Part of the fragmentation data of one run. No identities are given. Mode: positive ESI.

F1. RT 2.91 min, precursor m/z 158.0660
strong (>30%): 115.0547 143.0716 142.0661
medium (5-30%): 143.0817 91.0515 116.0655 91.0589 156.0789 117.0612 116.0563 130.0667 128.0643 144.0794
weak (<5%): 116.0468 130.0763 118.0661 103.0443 77.0356 119.0948 117.8997 89.9469 119.0711

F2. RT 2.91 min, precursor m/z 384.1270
strong (>30%): 132.0829 136.0772 270.1162 165.0552 203.0861 208.0670
medium (5-30%): 105.0395 224.1107 130.0690 236.1416 150.0279 175.0856 123.0449 175.0947 236.1285 344.0586 321.1521 97.0487 145.0833 120.0852 204.9810 384.1284

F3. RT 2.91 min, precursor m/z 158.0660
strong (>30%): 143.0741 115.0533
medium (5-30%): 115.0592 142.0650 116.0578 91.0613 156.0799 91.0537 156.0879 130.0682 116.0670 114.0484 118.0678 117.0604
weak (<5%): 130.0619 144.0806 117.0533 89.0427 118.0592 103.0514 129.0704 80.0444

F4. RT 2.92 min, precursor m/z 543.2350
strong (>30%): 362.1842 159.0975 363.1880 158.0912
medium (5-30%): 201.0955 345.1717 175.1180 498.2372 189.0322 201.1057 507.0836 145.0677 256.1484 304.1342 345.1563 195.1238 256.1342 184.0746 112.0854 176.1231 425.1379 330.1353

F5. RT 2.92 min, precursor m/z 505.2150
strong (>30%): 343.1907 224.1287 242.1385
medium (5-30%): 156.0662 102.0565 243.1445 120.0678 184.0732 206.1161 146.0945 344.1875 177.1048 176.1117 147.0771 323.2180 146.1014 178.1251 487.1630 190.0906 104.1174 281.0619 134.1046

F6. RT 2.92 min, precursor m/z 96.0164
strong (>30%): 78.0371 78.0301
medium (5-30%): 79.0448 68.0521 94.0276

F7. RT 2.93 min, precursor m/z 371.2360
strong (>30%): 114.0878 227.1774 114.0967
medium (5-30%): 115.0938 241.1678 206.1179 134.1168 96.0825 131.1203 228.1800 244.2051 178.1223 163.1366 228.1678 170.1208 120.0824 139.0903 251.0733 171.0846 268.1123 112.1109 83.0570

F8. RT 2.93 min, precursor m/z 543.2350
strong (>30%): 362.1814 159.1005 362.1982
medium (5-30%): 363.1776 175.1151 158.0913 410.1172 286.1234 380.2004 182.0867 363.1941 461.1737 498.2469 369.1141 213.0875 188.0756 286.1359 527.2392 207.0780 335.1063 227.0922 97.0303

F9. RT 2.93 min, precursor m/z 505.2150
strong (>30%): 343.1899
medium (5-30%): 349.0600 195.0615 242.1439 120.0695 404.2093 260.1339 83.0566 397.1017 133.0502 264.1095 386.2079 372.1925 228.0781 160.1089 164.1074 198.0270 156.0721 224.1318 97.0271 398.1652 343.0946

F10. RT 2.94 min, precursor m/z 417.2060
strong (>30%): 223.1350 177.0978 160.0740 316.1855
medium (5-30%): 155.1073 357.2192 178.0981 151.0565 140.0830 357.1475 130.1105 171.0783 183.0976 342.1437 206.1317 170.1495 182.0602 372.1860 143.1219 161.1016 372.2087 189.0995

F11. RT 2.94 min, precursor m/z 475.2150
strong (>30%): 187.1099 243.1376 148.0642 261.1483 475.2169 215.1035
medium (5-30%): 187.1504 137.0922 215.1380 72.0786 86.1009 201.1313 86.0922 128.0888 342.1914 312.1939 255.1089 229.1156 356.1922 109.0292 296.1605 169.1052

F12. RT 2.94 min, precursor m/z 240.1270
strong (>30%): 152.1445
medium (5-30%): 136.1084 194.1569 136.1171 100.0793 195.0585 114.0926 121.1020 140.0534 114.0723 164.1152 178.1632 95.0944 181.0869 122.1017 98.9770 137.1136 169.0738 152.1093 153.0820 69.0737 205.1424

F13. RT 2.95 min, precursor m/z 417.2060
strong (>30%): 316.1888 177.1074 223.1362 160.0682 177.0978
medium (5-30%): 275.0985 177.0910 100.1213 141.0703 155.1071 212.0778 262.1512 317.1957 124.0792 160.0810 67.0599 91.0573 181.0594 399.0874 229.1254 147.0894 210.0123

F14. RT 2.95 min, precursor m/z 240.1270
strong (>30%): 152.1452
medium (5-30%): 194.1557 136.1113 153.1466 136.1178 119.0918 95.0832 98.0736 134.0959 159.0294 152.1167 114.0879 158.0334 122.1000 169.0818 67.0527 207.1553 69.0684 182.1634 111.0652 142.0973 82.0638

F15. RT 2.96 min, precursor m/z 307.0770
strong (>30%): 206.0632 120.0424 206.0531 120.0516 201.1032 149.0249 146.0566
medium (5-30%): 85.0772 159.0610 149.0365 165.0510 131.0829 106.0690 234.1219 148.0737 160.0439 160.0738 201.0956 133.0290 157.0790 286.1289 161.0591

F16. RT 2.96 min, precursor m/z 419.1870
strong (>30%): 130.0650 130.0564
medium (5-30%): 357.1501 177.1006 113.0391 401.2030 419.1856 160.0734 143.0258 264.1318 113.0336 359.1293 174.1515 355.1582 183.0831 236.1441 282.1487 357.1674 322.1720 215.0869 318.1781 118.0521

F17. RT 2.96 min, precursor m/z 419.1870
strong (>30%): 130.0616
medium (5-30%): 130.0679 113.0357 359.1317 357.1511 177.1059 419.1860 174.1474 248.1299 113.0422 189.0706 275.1077 84.0551 187.1109 301.1698 160.0741 116.1091 300.1531 145.0796
weak (<5%): 88.0408 353.7141 374.0566

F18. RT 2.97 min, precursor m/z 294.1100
strong (>30%): 120.0811
medium (5-30%): 86.0966 103.0556 146.0594 91.0548 118.0661 150.0780 121.0853 136.0738 188.1504 136.0807 84.0437 121.0668 188.1427 236.1017
weak (<5%): 137.0689 209.1118 118.0609 95.0506 167.0846 113.1073 182.0835

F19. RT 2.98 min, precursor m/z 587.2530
strong (>30%): 406.1957 141.1018 293.1166 233.1671 259.1472
medium (5-30%): 120.0807 146.0673 86.0985 130.0505 407.2055 141.1125 148.0783 148.0672 113.1087 242.1252 220.0976 146.0583 440.2204 275.1193 441.0550
weak (<5%): 309.1234 501.7886

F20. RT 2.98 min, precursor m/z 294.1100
strong (>30%): 120.0817
medium (5-30%): 118.0640 150.0782 86.0968 147.0444 146.0655 136.0784 91.0535 103.0547 121.0848 123.0430 110.1001 235.1439 268.0607 102.0531 161.1086 84.0487 84.0820 104.0609 193.1065 258.1643
weak (<5%): 121.0639

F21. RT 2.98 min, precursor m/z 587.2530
strong (>30%): 406.1990 141.1008 293.1107 259.1460 293.1250 233.1671
medium (5-30%): 440.2179 148.0687 130.0521 86.0958 170.1652 282.1148 146.0675 275.1019 120.0820 248.0896 113.1077 85.0909 232.1614 242.1473 381.1504 131.0559

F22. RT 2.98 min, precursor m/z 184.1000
strong (>30%): 84.9648 141.0471 168.0564 128.0642 156.0780 144.0808 81.0718 115.0578 131.0643 142.0774
medium (5-30%): 93.0745 84.9565 130.0631 138.1313 131.0718 116.0463 71.0770 99.0811 79.0563 113.9891 93.0258 120.0039

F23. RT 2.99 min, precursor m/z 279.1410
strong (>30%): 146.0966 120.0812 233.1649
medium (5-30%): 192.1022 129.0698 174.0915 118.0653 146.0606 147.0989 60.0810 131.0851
weak (<5%): 234.1688 144.0807 145.0658 103.0547 58.0655 128.0499 121.0847 201.0467 91.0548 105.0701 130.0714

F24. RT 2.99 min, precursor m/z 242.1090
strong (>30%): 114.0917
medium (5-30%): 96.0806 183.0892 187.0799 115.0942 197.0731 224.1284 81.0726 132.0769 224.1029 124.0747 157.0733 105.0748 142.0864 142.0508 112.1073 152.0714 140.0820 153.0715 200.1184 125.0603 160.1083

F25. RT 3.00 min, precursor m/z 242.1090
strong (>30%): 114.0938 96.0801
medium (5-30%): 83.0831 79.0565 183.1336 128.0662 110.0251 117.0765 160.9226 135.0840 180.0768 110.1004 113.0648 146.0682 160.0277 86.0634 157.0824 121.1030 126.1267 170.1015 200.1374 98.0108

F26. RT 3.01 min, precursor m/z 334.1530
strong (>30%): 156.1404 101.0602 101.0233 159.0634
medium (5-30%): 316.1307 141.0666 114.0928 98.0954 216.1641 205.0868 184.0891 124.0846 125.0972 196.0784 178.0740 206.9990 316.1142 87.0808 294.1243 200.1507 127.0416 161.1025

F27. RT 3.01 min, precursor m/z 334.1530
strong (>30%): 101.0629 101.0238 156.1382 159.0741 174.1473 188.0979 156.0869 188.0805
medium (5-30%): 116.1126 98.1015 130.0709 134.0968 133.1024 277.1082 316.1628 106.9795 195.0893 159.0615 189.0417 289.1319 260.0299 147.0627

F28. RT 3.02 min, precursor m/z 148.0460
strong (>30%): 133.0529
medium (5-30%): 120.0833 104.0522 134.0560 103.0602 132.0788 77.0432 105.0551 106.0661 118.0650 132.0706 130.0711 91.0535 105.0756 130.0626 133.0890
weak (<5%): 107.0706 79.0592 77.0348 92.0520 92.0587 146.0625

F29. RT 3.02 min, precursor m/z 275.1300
strong (>30%): 193.1322 194.1169 212.1321 144.0632 166.1237 193.1423 165.1383
medium (5-30%): 88.0432 105.0663 88.0375 194.1386 257.1512 146.1060 148.0797 229.1693 211.1410 194.0851 146.0984 184.0767 156.1411 96.0515 96.0454

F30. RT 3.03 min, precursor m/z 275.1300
strong (>30%): 194.1188 144.0703 193.1322 165.1398 193.1256 193.1454
medium (5-30%): 144.0789 88.0401 166.1208 144.0607 132.0789 110.0604 240.1207 82.0613 114.0931 98.0603 98.0972 171.0994 98.0667 257.1418 134.1080 69.0699

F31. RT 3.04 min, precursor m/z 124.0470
strong (>30%): 77.0388 79.0547 106.0663
weak (<5%): 78.0419 80.0577

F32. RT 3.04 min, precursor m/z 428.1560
strong (>30%): 165.0569 136.0764 270.1136 203.0814 229.1001 224.1083 201.1011
medium (5-30%): 182.0837 175.0828 247.1186 147.0529 173.0731 175.0912 204.0852 123.0460 271.1193 202.1130 146.0625 150.0799 130.0689 247.1061 186.0864

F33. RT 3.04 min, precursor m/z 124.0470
strong (>30%): 77.0391 79.0547 106.0658
weak (<5%): 78.0428

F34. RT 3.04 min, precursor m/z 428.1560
strong (>30%): 165.0564 201.1042 203.0808 136.0755 136.0846 182.0860
medium (5-30%): 229.0954 247.1124 270.1109 270.1234 118.0679 147.0478 173.0692 229.1049 224.1112 120.0799 175.0849 151.0893 271.1280 175.0959 123.0504 150.0793

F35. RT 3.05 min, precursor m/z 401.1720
strong (>30%): 217.1448 258.0549
medium (5-30%): 264.1300 230.0561 276.0585 300.1479 176.0938 300.1671 182.1045 202.0637 120.0795 177.0976 181.0974 98.9880 148.0758 232.0779 177.0858 313.1650 143.1089 98.9808 120.0669 184.0844

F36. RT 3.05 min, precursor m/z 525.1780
strong (>30%): 120.0816 221.0932 124.0410
medium (5-30%): 243.1134 269.0908 96.0439 120.0919 146.0600 222.0999 413.2085 96.0495 279.1755 525.1724 393.0891 472.2408 445.1302 370.0799 427.2775 185.0655 308.0685 157.0835 241.0969

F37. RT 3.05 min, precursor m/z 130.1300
strong (>30%): 103.0579 104.0510 115.0541 77.0409
medium (5-30%): 91.0538 128.0587 128.0493 102.0430 77.0500 77.0360 115.0628 128.0642 122.9741 86.0624 84.0428 126.0422 107.9812 116.0617
weak (<5%): 104.0656 89.0353 102.0530 127.0609

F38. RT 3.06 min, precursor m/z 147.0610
strong (>30%): 131.0630 132.0659 77.0381 132.0734 106.0654
medium (5-30%): 120.0851 145.0759 91.0552 79.0544 129.0570 118.0675 104.0462 106.0727 77.0444 92.0500 132.0824 120.0779 78.0474 91.0491 101.0420 105.0715
weak (<5%): 66.0351

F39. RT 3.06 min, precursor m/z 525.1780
strong (>30%): 120.0806 221.0900 120.0888 124.0479
medium (5-30%): 243.1121 222.0968 96.0418 440.2405 525.1826 469.7413 166.0555 124.0361 344.1326 221.1061 202.0916 509.1729 270.1016 349.1855 281.1043 251.1085 167.0947 427.1843

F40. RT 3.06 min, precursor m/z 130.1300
strong (>30%): 103.0527 103.0589 77.0407
medium (5-30%): 91.0548 102.0509 128.0513 115.0531 91.0608 116.0647 76.0369 127.0535 78.0346
weak (<5%): 102.0325 81.9418 105.0527 72.0441 128.1399 60.9862 72.0875 104.0573 116.0586 122.9639

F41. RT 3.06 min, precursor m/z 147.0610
strong (>30%): 132.0686 131.0631 77.0412 106.0678 132.0784 145.0795
medium (5-30%): 91.0537 79.0562 132.0619 107.0517 104.0545 118.0629 120.0801 104.0483 78.0431 105.0781 129.0699 50.0161 129.0606 133.0749 118.0706 117.0670

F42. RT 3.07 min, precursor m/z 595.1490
strong (>30%): 457.1140 379.0836 427.1048 409.0933 421.0946 439.1097 523.1205 391.0842 458.1113
medium (5-30%): 559.1598 403.0894 481.1127 511.1360 457.1381 349.0738 337.0751 541.1480 524.1294 325.0611 325.0789 440.0986 433.0962

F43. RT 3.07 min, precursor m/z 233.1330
strong (>30%): 152.0719 117.0716 118.0668 91.0559 129.0688
medium (5-30%): 120.0842 118.0599 115.0521 145.0630 117.0649 128.0520 91.0507 115.0600 160.0439 117.0549 131.0873 148.0803 107.0561 173.1343 160.0850 116.0642 81.0796

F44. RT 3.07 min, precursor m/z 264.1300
strong (>30%): 176.1066 134.1009 172.1138 187.1387 176.1159 163.1002 136.0705 135.1024 181.0225 160.0752 120.0864 147.0531 218.1569 93.0734 209.0655 173.1221
medium (5-30%): 160.1287 219.1517 106.0649 118.0670 247.1500 119.0552

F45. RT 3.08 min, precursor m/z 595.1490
strong (>30%): 457.1103 379.0937 409.0919 379.0775 541.1408 427.1046 457.1280 325.0706 499.1221
medium (5-30%): 391.0835 355.0859 337.0702 458.1053 523.1307 445.1323 349.0782 439.1042 505.1156 481.1163 410.0953 421.1006 415.1263

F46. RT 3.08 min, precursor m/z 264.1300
strong (>30%): 176.1043 246.1479 134.1063 150.0908 161.0784 187.1350 172.1114 135.1028 176.1506 107.0760 176.1138 162.0901 134.0953
medium (5-30%): 109.0708 173.1101 136.0732 165.0108 165.0828 127.0570 206.1193 147.1053 247.0707

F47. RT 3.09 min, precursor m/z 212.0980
strong (>30%): 130.0504
medium (5-30%): 143.0614 85.0293 102.0609 95.0135 143.0717 84.0445 131.0540 140.0799 83.0840 112.0372
weak (<5%): 113.0274 69.0693 152.1484 55.0530 149.1003 69.0764 131.0633 120.0482 122.9780 104.0510 106.0654

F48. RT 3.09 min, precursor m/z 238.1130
strong (>30%): 120.0810 133.1033
medium (5-30%): 220.1368 137.0850 119.0739 105.0687 105.0752 174.1261 159.1083 174.1344 145.0886 118.0646 174.1180 77.0367 146.0979 221.1294 96.0555 220.1259 172.1185
weak (<5%): 160.1144 159.1020 146.0901

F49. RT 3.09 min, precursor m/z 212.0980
strong (>30%): 130.0498
medium (5-30%): 143.0598 85.0289 102.0587 143.0697 84.0439 112.0758 131.0628 79.0567 142.0681 102.0527 84.0806
weak (<5%): 96.0826 94.0690 83.0816 129.0726 120.0403 198.0941 168.1055 152.0645 83.0881 113.0734

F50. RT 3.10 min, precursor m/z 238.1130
strong (>30%): 120.0816 133.1030
medium (5-30%): 220.1349 137.0835 105.0721 174.1278 159.1036 118.0682 119.0725 77.0386 91.0552 158.0992 145.0883 159.1131
weak (<5%): 134.1025 79.0563 121.0812 160.1110 146.1084 131.0836 137.0984 221.1398

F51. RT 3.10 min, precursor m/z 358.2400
strong (>30%): 114.0922 100.1130
medium (5-30%): 209.1640 340.2605 227.1778 209.1718 322.2545 213.1972 341.2541 245.1861 117.1411 228.1619 100.1194 210.1583 340.2766 196.1745 214.1456
weak (<5%): 139.0892 294.1078 141.0525 139.0779 226.1961

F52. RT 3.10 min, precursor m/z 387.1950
strong (>30%): 160.0722 177.0998 286.1751 211.1353 96.0568 193.1252 114.0924 177.0919
medium (5-30%): 118.0472 198.1564 157.1017 81.0333 212.1376 193.1160 147.1170 160.0885 175.1138 109.0711 193.1360 250.1595 137.0601 149.0950

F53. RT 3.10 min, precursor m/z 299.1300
strong (>30%): 91.0565 198.1150 93.0707 111.0821 121.0650 180.1019 89.0651 89.0569 166.0836 138.0926 125.0606
medium (5-30%): 199.1156 112.0740 95.0878 133.0804 158.0802 207.1666 125.0673 122.0948 180.1140 152.1063 180.0916

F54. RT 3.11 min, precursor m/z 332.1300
strong (>30%): 275.1097 70.0637 70.0681 114.0590 114.0519
medium (5-30%): 187.1113 112.0733 112.0804 128.0742 275.1271 130.0647 159.0907 314.1617 96.0460 175.0923 159.1003 209.1103 100.0758 161.0405 156.0895 114.0900 173.1065

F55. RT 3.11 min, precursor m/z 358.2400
strong (>30%): 114.0924 100.1134 209.1647
medium (5-30%): 227.1806 340.2614 228.1595 322.2513 245.1862 210.1517 213.1991 115.0933 341.2500 196.1727 214.1416
weak (<5%): 115.1021 206.1201 228.1791 100.0751 100.0821 214.1509 242.1346 96.0850

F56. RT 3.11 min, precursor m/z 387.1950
strong (>30%): 177.1001 286.1751 160.0748 193.1215 211.1324 96.0550 118.0502
medium (5-30%): 211.1429 175.1102 114.0912 232.1445 287.1845 268.1628 125.0627 215.1487 76.0511 135.0841 193.1402 95.0501 147.1140 111.0816 83.0866

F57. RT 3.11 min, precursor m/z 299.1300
strong (>30%): 93.0712 91.0558 198.1165 180.1028 89.0623 89.0568 121.0630 95.0867 133.0834
medium (5-30%): 121.1050 111.0848 133.0929 166.0886 77.0389 224.0954 138.0916 109.0670 107.0861 111.0760 178.0859 77.0450 139.0781

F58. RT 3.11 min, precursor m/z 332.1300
strong (>30%): 275.1118 70.0650
medium (5-30%): 114.0573 128.0753 112.0761 70.0709 84.0839 217.1109 112.0864 114.0500 130.0649 314.1477 171.0833 131.0723 227.0955 159.0945 84.0510 157.0792 245.9904 134.0576 229.1255 191.0384

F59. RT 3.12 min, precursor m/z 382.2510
strong (>30%): 100.1120
medium (5-30%): 100.1204 153.0756 207.0756 83.0885 114.1004 83.0837 278.9575 289.1718 145.0880 346.1215 245.1715
weak (<5%): 213.1701 201.1472 120.0503 307.1609 110.0699 128.1110 207.0814 133.1045 256.2093 365.2079

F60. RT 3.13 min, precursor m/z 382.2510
strong (>30%): 100.1120
medium (5-30%): 206.0745 83.0870 196.1467 376.1765 83.0822 116.0754 255.1617 188.0767 133.1055 110.0802 110.0711 129.1060 227.0703 295.1393 89.0572 308.1183 107.0880 329.0198 125.0638 374.2287 177.0914

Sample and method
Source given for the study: cover crops
Preparation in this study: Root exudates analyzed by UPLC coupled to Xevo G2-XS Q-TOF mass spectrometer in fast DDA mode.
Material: root exudate
Project: CoverCrop RootExudates LCMS/MS DDA
